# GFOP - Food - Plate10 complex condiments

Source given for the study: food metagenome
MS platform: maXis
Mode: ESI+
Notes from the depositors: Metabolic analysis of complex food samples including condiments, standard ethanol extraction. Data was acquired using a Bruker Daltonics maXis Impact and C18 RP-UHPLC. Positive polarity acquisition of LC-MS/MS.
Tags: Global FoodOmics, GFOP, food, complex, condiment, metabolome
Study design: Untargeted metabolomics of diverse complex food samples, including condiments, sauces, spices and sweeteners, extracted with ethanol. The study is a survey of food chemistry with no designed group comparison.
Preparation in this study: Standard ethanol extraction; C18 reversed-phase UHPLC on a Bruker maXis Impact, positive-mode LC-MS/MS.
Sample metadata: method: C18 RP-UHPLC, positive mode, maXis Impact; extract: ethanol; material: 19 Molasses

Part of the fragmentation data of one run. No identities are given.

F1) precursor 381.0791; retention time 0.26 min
m/z 381.0782 (I 999) / m/z 203.0516 (I 572) / m/z 362.1432 (I 88) / m/z 344.1329 (I 82) / m/z 219.0248 (I 76) / m/z 201.0170 (I 67) / m/z 205.0686 (I 43) / m/z 204.0552 (I 34) / m/z 345.1363 (I 31) / m/z 200.0837 (I 25) / m/z 284.1145 (I 22) / m/z 364.1527 (I 22) / m/z 242.1015 (I 19)

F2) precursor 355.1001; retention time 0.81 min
m/z 178.0714 (I 999) / m/z 224.0764 (I 641) / m/z 179.0741 (I 197) / m/z 149.0590 (I 91) / m/z 355.0973 (I 71) / m/z 225.0811 (I 70) / m/z 163.0382 (I 50) / m/z 161.0590 (I 47) / m/z 151.0401 (I 44) / m/z 153.0455 (I 44) / m/z 202.0877 (I 42) / m/z 137.0645 (I 40) / m/z 111.0434 (I 38) / m/z 177.0543 (I 37) / m/z 214.0860 (I 35) / m/z 192.0667 (I 34) / m/z 353.1678 (I 34) / m/z 131.0473 (I 32) / m/z 294.1039 (I 30) / m/z 139.0378 (I 29) / m/z 147.0750 (I 29) / m/z 230.0995 (I 29) / m/z 233.0841 (I 29) / m/z 215.0732 (I 28)

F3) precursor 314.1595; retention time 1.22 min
m/z 314.1602 (I 999) / m/z 155.0688 (I 840) / m/z 200.0908 (I 440) / m/z 123.0424 (I 279) / m/z 151.0402 (I 115) / m/z 124.0473 (I 106) / m/z 140.0429 (I 84) / m/z 191.0729 (I 79) / m/z 151.0733 (I 65) / m/z 182.0754 (I 55) / m/z 122.0612 (I 53) / m/z 154.0633 (I 50) / m/z 152.0668 (I 45) / m/z 85.0277 (I 43) / m/z 312.1430 (I 39) / m/z 139.0373 (I 39) / m/z 127.0351 (I 37) / m/z 156.0724 (I 37) / m/z 161.0577 (I 36) / m/z 201.0897 (I 36) / m/z 167.0709 (I 36) / m/z 181.0670 (I 34) / m/z 137.0571 (I 34) / m/z 108.0421 (I 33) / m/z 203.0688 (I 33) / m/z 191.0350 (I 31) / m/z 179.0619 (I 29)

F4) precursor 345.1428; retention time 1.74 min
m/z 345.1435 (I 999) / m/z 327.1339 (I 471) / m/z 123.0414 (I 293) / m/z 181.0509 (I 199) / m/z 151.0390 (I 128) / m/z 328.1354 (I 94) / m/z 165.0535 (I 61) / m/z 137.0567 (I 60) / m/z 140.0437 (I 58) / m/z 124.0464 (I 56) / m/z 147.0414 (I 51) / m/z 236.0956 (I 51) / m/z 237.0990 (I 48) / m/z 141.0535 (I 45)

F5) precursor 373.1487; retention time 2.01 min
m/z 196.0719 (I 999) / m/z 179.0687 (I 884) / m/z 151.0752 (I 724) / m/z 211.0960 (I 285) / m/z 148.0504 (I 153) / m/z 180.0745 (I 149) / m/z 167.0665 (I 119) / m/z 197.0733 (I 111) / m/z 163.0377 (I 88) / m/z 177.0527 (I 81) / m/z 181.0487 (I 78) / m/z 136.0489 (I 75) / m/z 149.0569 (I 56) / m/z 168.0790 (I 52) / m/z 357.1461 (I 52) / m/z 358.1517 (I 50) / m/z 193.0820 (I 45) / m/z 153.0518 (I 42) / m/z 152.0781 (I 41) / m/z 150.0638 (I 40)

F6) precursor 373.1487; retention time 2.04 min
m/z 196.0723 (I 999) / m/z 179.0700 (I 766) / m/z 151.0745 (I 746) / m/z 211.0934 (I 287) / m/z 167.0686 (I 148) / m/z 181.0499 (I 104) / m/z 163.0381 (I 97) / m/z 136.0499 (I 93) / m/z 197.0752 (I 84) / m/z 148.0542 (I 82) / m/z 180.0752 (I 80) / m/z 177.0575 (I 64) / m/z 152.0794 (I 63) / m/z 137.0563 (I 59) / m/z 149.0572 (I 52) / m/z 85.0222 (I 45) / m/z 145.0222 (I 42)

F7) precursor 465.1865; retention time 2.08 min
m/z 465.1876 (I 999) / m/z 447.1762 (I 139) / m/z 448.1747 (I 63) / m/z 177.0564 (I 43)

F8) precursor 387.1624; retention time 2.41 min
m/z 387.1625 (I 999) / m/z 177.0538 (I 221) / m/z 145.0257 (I 184) / m/z 121.1034 (I 40)

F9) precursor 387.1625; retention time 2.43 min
m/z 387.1603 (I 999) / m/z 177.0537 (I 176) / m/z 145.0269 (I 93) / m/z 371.1573 (I 53) / m/z 385.1736 (I 31)

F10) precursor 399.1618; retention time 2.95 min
m/z 381.1451 (I 999) / m/z 131.0482 (I 946) / m/z 382.1488 (I 334) / m/z 148.0518 (I 332) / m/z 399.1560 (I 304) / m/z 163.0754 (I 267) / m/z 205.0857 (I 221) / m/z 223.0600 (I 182) / m/z 103.0537 (I 117) / m/z 145.0640 (I 100) / m/z 132.0507 (I 88) / m/z 383.1461 (I 77) / m/z 293.1295 (I 65) / m/z 161.0555 (I 62) / m/z 290.0909 (I 62) / m/z 177.0878 (I 56) / m/z 173.0730 (I 43) / m/z 322.1310 (I 43) / m/z 233.0867 (I 42) / m/z 307.1017 (I 41) / m/z 149.0546 (I 40) / m/z 174.0759 (I 40) / m/z 206.0901 (I 40) / m/z 167.0712 (I 38) / m/z 117.0703 (I 34) / m/z 127.0360 (I 32) / m/z 221.0759 (I 31) / m/z 202.0959 (I 30) / m/z 227.0895 (I 28) / m/z 107.0498 (I 28) / m/z 85.0260 (I 27) / m/z 179.0333 (I 27) / m/z 109.0283 (I 26) / m/z 164.0723 (I 26) / m/z 246.0997 (I 26) / m/z 308.1117 (I 26)

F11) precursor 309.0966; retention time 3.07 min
m/z 147.0430 (I 999) / m/z 236.0921 (I 982) / m/z 208.0974 (I 806) / m/z 164.1062 (I 338) / m/z 250.1074 (I 299) / m/z 260.0901 (I 260) / m/z 278.0999 (I 252) / m/z 119.0495 (I 221) / m/z 210.1112 (I 219) / m/z 235.1087 (I 139) / m/z 123.0800 (I 134) / m/z 148.0454 (I 130) / m/z 136.0382 (I 118) / m/z 223.1067 (I 113) / m/z 137.0597 (I 101) / m/z 180.0995 (I 96) / m/z 124.0848 (I 92) / m/z 189.1006 (I 89) / m/z 108.0452 (I 83) / m/z 150.0559 (I 83) / m/z 232.0982 (I 76) / m/z 160.0379 (I 73) / m/z 250.0834 (I 72) / m/z 218.0843 (I 70) / m/z 136.1136 (I 65) / m/z 162.0865 (I 65) / m/z 146.0939 (I 63) / m/z 173.0609 (I 63) / m/z 204.0457 (I 63) / m/z 207.0664 (I 63) / m/z 132.0437 (I 58) / m/z 307.0827 (I 58) / m/z 224.0892 (I 56) / m/z 135.0529 (I 55) / m/z 175.0380 (I 52) / m/z 189.0738 (I 52)

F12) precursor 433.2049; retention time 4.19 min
m/z 181.0494 (I 999) / m/z 167.0695 (I 589) / m/z 433.2080 (I 436) / m/z 233.0792 (I 238) / m/z 417.1554 (I 188) / m/z 201.0551 (I 167) / m/z 271.0583 (I 121) / m/z 151.0409 (I 116) / m/z 177.0491 (I 97) / m/z 187.0754 (I 91) / m/z 182.0544 (I 87) / m/z 107.0504 (I 82) / m/z 173.0596 (I 72) / m/z 253.0515 (I 72) / m/z 221.0770 (I 69) / m/z 175.0741 (I 66) / m/z 218.0562 (I 63) / m/z 369.1264 (I 61) / m/z 159.0785 (I 60) / m/z 121.0270 (I 55) / m/z 355.1175 (I 54) / m/z 133.0983 (I 52) / m/z 161.1289 (I 52) / m/z 168.0733 (I 52) / m/z 151.0777 (I 50) / m/z 332.1487 (I 50)
